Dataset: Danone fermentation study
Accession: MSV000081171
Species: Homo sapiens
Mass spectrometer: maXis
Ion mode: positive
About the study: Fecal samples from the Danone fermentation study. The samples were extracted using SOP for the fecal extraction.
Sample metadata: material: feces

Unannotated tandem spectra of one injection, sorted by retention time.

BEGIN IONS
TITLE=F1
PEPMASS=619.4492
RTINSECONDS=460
117.089 80
166.128 52
175.134 100
195.148 28
204.152 55
233.175 55
262.196 31
337.101 56
617.440 58
619.447 31
END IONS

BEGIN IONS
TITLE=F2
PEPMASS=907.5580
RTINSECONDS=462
85.101 5
389.776 4
483.383 6
489.336 4
585.618 4
903.579 5
904.510 4
904.634 6
905.629 5
907.552 100
END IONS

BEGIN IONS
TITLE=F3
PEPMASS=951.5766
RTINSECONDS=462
262.196 3
349.183 3
375.236 3
445.236 4
742.844 3
948.487 4
948.698 3
949.634 3
949.682 4
951.579 100
END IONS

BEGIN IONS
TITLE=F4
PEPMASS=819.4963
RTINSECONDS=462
184.072 6
233.176 4
309.276 4
337.105 4
483.412 4
489.331 4
816.453 4
816.544 5
817.567 12
819.499 100
END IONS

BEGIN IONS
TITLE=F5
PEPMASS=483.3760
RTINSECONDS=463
125.096 5
126.098 3
189.095 3
227.126 3
239.235 3
309.212 2
480.309 2
481.293 5
481.361 23
483.378 100
END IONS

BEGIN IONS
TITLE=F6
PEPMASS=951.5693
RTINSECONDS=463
85.101 8
89.060 5
133.084 4
138.892 4
229.214 4
337.111 5
523.355 6
591.299 4
733.805 4
951.580 100
END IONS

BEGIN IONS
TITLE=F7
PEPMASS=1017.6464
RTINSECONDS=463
484.377 16
515.355 9
551.322 10
577.396 11
595.322 10
621.416 9
622.417 10
817.735 9
1013.708 9
1017.650 100
END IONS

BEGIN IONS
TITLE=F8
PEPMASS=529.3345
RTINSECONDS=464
85.103 20
151.076 18
153.021 14
195.065 21
197.081 25
223.059 17
251.055 100
269.064 33
325.128 56
381.193 42
END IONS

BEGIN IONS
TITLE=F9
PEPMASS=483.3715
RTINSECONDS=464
125.099 19
160.869 9
171.010 7
229.162 7
336.190 8
445.364 10
480.361 9
480.548 26
481.250 12
481.362 100
END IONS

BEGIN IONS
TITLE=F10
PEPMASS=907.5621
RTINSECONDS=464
141.168 44
169.082 56
337.099 60
489.341 51
551.320 60
617.840 49
903.623 65
904.572 100
905.638 73
905.686 52
END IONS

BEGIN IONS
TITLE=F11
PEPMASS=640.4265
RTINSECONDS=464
116.087 7
117.091 15
175.129 8
325.159 8
325.198 38
337.098 23
338.100 14
637.388 11
638.417 8
640.429 100
END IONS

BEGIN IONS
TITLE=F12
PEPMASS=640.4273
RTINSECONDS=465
115.074 11
151.115 7
325.200 24
326.208 9
337.103 23
498.290 9
637.425 10
638.034 11
638.450 8
640.429 100
END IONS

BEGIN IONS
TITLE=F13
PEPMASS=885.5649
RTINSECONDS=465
357.255 10
455.166 9
489.343 14
507.265 7
533.366 13
639.340 7
881.619 7
883.545 8
883.614 6
885.569 100
END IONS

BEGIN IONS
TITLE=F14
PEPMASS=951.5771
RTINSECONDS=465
365.143 3
367.911 3
395.230 4
415.203 3
503.236 4
533.366 5
895.917 3
947.284 4
949.629 4
951.575 100
END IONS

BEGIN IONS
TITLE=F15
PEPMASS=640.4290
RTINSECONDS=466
115.075 13
325.201 31
326.204 10
337.095 32
487.361 12
637.496 12
637.948 10
638.447 14
638.597 10
640.432 100
END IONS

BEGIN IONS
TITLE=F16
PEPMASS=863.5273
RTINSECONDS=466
136.070 4
373.822 4
477.239 5
489.337 8
547.391 5
551.316 9
859.544 9
860.447 5
861.593 6
863.523 100
END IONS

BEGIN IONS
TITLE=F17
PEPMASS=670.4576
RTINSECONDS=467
117.093 8
175.135 10
186.122 8
233.173 8
325.202 10
365.133 14
667.518 14
667.995 14
668.486 10
670.454 100
END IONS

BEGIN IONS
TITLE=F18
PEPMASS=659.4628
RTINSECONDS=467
115.077 16
117.092 100
175.131 57
176.140 16
186.127 53
215.148 43
233.174 37
244.163 21
302.210 26
657.435 19
END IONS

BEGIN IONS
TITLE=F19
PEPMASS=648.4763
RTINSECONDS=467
85.100 6
117.091 54
175.133 19
195.144 9
204.155 15
233.172 17
337.104 100
338.106 25
641.411 6
645.464 12
END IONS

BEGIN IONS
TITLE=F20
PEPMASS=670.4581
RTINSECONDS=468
117.090 12
215.137 4
325.191 6
621.427 4
661.965 4
667.510 11
667.980 8
668.442 4
668.491 7
670.456 100
END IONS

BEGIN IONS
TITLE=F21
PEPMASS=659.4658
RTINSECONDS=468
99.080 14
117.090 100
175.135 52
186.122 40
215.147 22
233.176 22
273.189 49
291.213 22
643.448 22
656.935 15
END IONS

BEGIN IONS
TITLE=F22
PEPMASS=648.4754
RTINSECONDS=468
117.091 34
137.103 7
175.134 34
195.146 7
204.153 10
233.177 10
337.106 100
338.106 13
645.490 9
646.477 6
END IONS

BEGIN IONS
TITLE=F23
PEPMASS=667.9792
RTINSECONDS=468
117.094 67
186.120 25
215.143 31
311.294 27
325.195 37
357.263 38
659.955 42
665.439 100
666.443 53
667.976 83
END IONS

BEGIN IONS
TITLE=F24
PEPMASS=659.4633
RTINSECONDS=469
81.030 26
101.096 22
117.090 100
175.132 47
186.120 45
215.147 60
262.207 20
273.191 34
389.249 27
657.481 31
END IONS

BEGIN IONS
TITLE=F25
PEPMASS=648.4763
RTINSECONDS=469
99.082 11
117.090 52
137.104 9
166.128 14
175.133 44
204.154 20
233.172 32
337.106 100
338.105 15
646.433 8
END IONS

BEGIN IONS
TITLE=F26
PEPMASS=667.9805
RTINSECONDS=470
117.091 41
175.132 17
186.123 31
215.143 18
273.199 23
365.136 18
665.436 100
665.510 18
666.445 28
667.986 70
END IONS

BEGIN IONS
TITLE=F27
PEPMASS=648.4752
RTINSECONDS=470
108.085 10
115.074 14
117.091 34
137.107 20
175.132 57
176.136 11
204.155 20
233.174 34
291.223 14
337.105 100
END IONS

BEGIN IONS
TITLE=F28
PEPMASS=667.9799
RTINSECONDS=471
117.091 43
175.130 30
186.125 29
244.166 44
311.297 18
325.198 29
659.466 37
665.441 100
666.429 68
667.981 64
END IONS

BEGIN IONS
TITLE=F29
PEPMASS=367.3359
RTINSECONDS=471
111.115 5
145.099 6
147.119 8
149.130 4
151.151 5
159.117 10
173.129 4
213.160 5
365.135 100
367.333 59
END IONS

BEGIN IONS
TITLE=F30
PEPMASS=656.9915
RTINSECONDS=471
81.032 21
117.089 100
157.121 16
175.133 19
186.121 54
215.143 26
233.178 35
244.171 29
389.251 25
655.458 18
END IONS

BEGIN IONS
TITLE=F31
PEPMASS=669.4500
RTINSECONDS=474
115.078 16
186.122 36
244.174 20
365.134 19
407.204 58
577.318 23
666.453 44
667.394 17
667.476 39
669.448 100
END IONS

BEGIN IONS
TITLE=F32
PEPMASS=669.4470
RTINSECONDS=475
115.077 11
185.115 11
197.007 10
330.211 10
358.259 10
365.141 14
407.204 25
666.453 15
667.457 12
669.446 100
END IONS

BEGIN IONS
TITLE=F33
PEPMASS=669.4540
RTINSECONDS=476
225.074 7
244.169 9
325.201 7
401.291 7
505.335 7
666.444 19
666.973 8
667.477 13
667.512 15
669.447 100
END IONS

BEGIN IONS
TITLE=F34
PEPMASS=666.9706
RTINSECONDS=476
99.084 16
115.073 21
311.300 17
313.240 15
325.205 30
357.262 40
365.136 14
621.431 15
665.437 100
666.965 27
END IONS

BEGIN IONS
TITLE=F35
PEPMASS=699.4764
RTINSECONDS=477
117.086 9
175.134 13
195.091 9
233.171 12
540.467 18
563.381 9
659.357 9
697.020 9
697.501 17
699.476 100
END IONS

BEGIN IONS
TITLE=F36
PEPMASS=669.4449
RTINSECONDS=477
115.077 7
186.123 7
235.169 7
325.200 11
365.132 13
666.450 30
666.966 9
667.414 13
667.515 15
669.451 100
END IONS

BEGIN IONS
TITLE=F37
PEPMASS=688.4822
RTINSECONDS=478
86.869 23
117.091 100
175.133 47
186.118 25
215.144 41
244.174 41
302.208 25
421.328 25
479.255 37
685.483 41
END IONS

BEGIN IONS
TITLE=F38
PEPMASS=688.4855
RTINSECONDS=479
87.046 25
115.071 31
117.092 57
175.132 57
186.123 100
215.146 35
233.175 43
273.185 42
479.259 33
685.450 23
END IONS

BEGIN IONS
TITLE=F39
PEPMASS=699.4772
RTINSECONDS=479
117.092 11
175.133 5
186.125 5
215.143 7
273.190 8
302.209 3
688.992 3
696.997 10
697.500 13
699.479 100
END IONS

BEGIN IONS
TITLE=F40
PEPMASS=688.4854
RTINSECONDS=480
81.032 26
117.091 100
175.134 67
186.122 99
215.148 33
233.174 84
244.164 25
273.185 25
479.255 21
497.269 41
END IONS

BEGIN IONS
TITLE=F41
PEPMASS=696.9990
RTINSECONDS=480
117.090 63
175.131 24
186.123 42
233.176 44
302.208 23
389.256 25
401.228 20
561.367 20
695.470 19
696.997 100
END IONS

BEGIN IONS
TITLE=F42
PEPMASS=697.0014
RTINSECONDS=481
117.090 88
215.143 46
244.163 50
302.209 62
302.707 38
389.259 54
563.373 44
621.421 39
694.471 46
697.007 100
END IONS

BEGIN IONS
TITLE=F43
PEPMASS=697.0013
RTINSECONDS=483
117.090 72
186.119 44
244.164 54
273.188 41
311.297 40
331.233 48
389.253 39
505.336 38
688.481 43
697.001 100
END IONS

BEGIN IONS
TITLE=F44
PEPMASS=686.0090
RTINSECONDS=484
101.098 54
115.074 60
117.091 100
157.108 34
175.132 93
186.124 56
215.147 71
244.166 55
273.181 44
563.377 33
END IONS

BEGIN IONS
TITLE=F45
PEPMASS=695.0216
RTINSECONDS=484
81.029 33
175.134 53
233.158 34
244.163 61
273.186 61
447.292 33
476.829 37
691.456 100
692.465 46
693.368 32
END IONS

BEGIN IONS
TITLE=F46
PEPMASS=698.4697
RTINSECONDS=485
117.090 20
157.106 22
175.132 18
215.148 20
302.208 18
679.462 21
688.987 19
695.470 21
696.468 19
698.469 100
END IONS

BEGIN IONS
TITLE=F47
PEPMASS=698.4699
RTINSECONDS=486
115.073 19
117.090 19
175.134 13
186.126 14
389.251 14
688.476 16
695.459 11
695.997 13
696.485 11
698.472 100
END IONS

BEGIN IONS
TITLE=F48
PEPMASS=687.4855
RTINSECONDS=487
115.075 76
117.090 87
175.134 44
185.120 50
206.142 40
215.143 41
244.167 100
415.185 42
685.460 54
687.476 78
END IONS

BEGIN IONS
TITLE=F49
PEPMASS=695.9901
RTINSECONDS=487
81.030 21
115.074 16
117.090 16
186.124 17
215.143 19
621.427 16
692.443 17
693.458 100
694.462 52
695.983 18
END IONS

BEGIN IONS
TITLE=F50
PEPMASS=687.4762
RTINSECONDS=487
81.030 50
115.075 100
117.092 93
157.125 47
185.116 64
214.134 51
243.154 60
272.179 62
563.375 40
684.951 41
END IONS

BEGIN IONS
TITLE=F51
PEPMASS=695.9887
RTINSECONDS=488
115.076 36
175.136 29
215.147 44
384.327 53
505.349 35
692.430 34
693.451 100
694.001 37
694.418 32
694.469 50
END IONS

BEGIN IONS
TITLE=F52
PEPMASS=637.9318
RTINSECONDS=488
87.045 100
283.257 47
287.186 50
325.195 41
325.217 37
359.207 47
635.372 39
635.429 60
636.408 59
637.932 89
END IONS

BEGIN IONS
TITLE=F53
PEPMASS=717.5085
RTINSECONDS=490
81.028 18
99.082 15
117.090 100
175.134 38
186.120 23
215.145 45
389.256 17
715.427 18
715.501 15
717.512 26
END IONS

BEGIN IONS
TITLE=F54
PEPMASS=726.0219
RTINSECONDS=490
117.089 68
175.132 60
215.143 46
244.163 42
723.402 88
723.481 79
723.604 52
724.399 49
724.457 67
726.021 100
END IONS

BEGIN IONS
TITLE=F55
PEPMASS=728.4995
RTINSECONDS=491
117.092 11
175.132 6
186.124 4
215.145 4
233.171 4
273.195 4
717.509 4
726.023 12
726.521 15
728.499 100
END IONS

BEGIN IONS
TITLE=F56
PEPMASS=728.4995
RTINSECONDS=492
117.092 6
175.132 8
215.147 4
273.179 4
717.507 3
718.006 3
724.992 3
726.024 18
726.524 16
728.499 100
END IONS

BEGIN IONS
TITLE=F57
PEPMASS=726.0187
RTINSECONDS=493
117.090 41
175.133 58
186.123 35
215.147 27
723.386 30
723.471 42
723.542 28
724.416 28
724.465 36
726.020 100
END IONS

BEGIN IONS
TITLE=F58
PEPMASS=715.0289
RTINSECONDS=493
81.031 34
99.080 39
117.091 100
175.133 70
215.143 53
244.165 58
273.189 49
302.204 29
331.223 28
679.466 26
END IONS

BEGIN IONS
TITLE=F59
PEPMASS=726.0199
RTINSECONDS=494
117.092 44
175.136 37
186.125 29
215.142 24
244.167 31
722.587 25
723.389 83
724.396 30
724.466 66
726.022 100
END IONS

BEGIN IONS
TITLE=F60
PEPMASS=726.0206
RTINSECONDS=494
117.089 35
175.133 26
215.146 20
244.165 31
273.187 24
717.508 30
723.400 43
723.477 22
724.463 53
726.015 100
END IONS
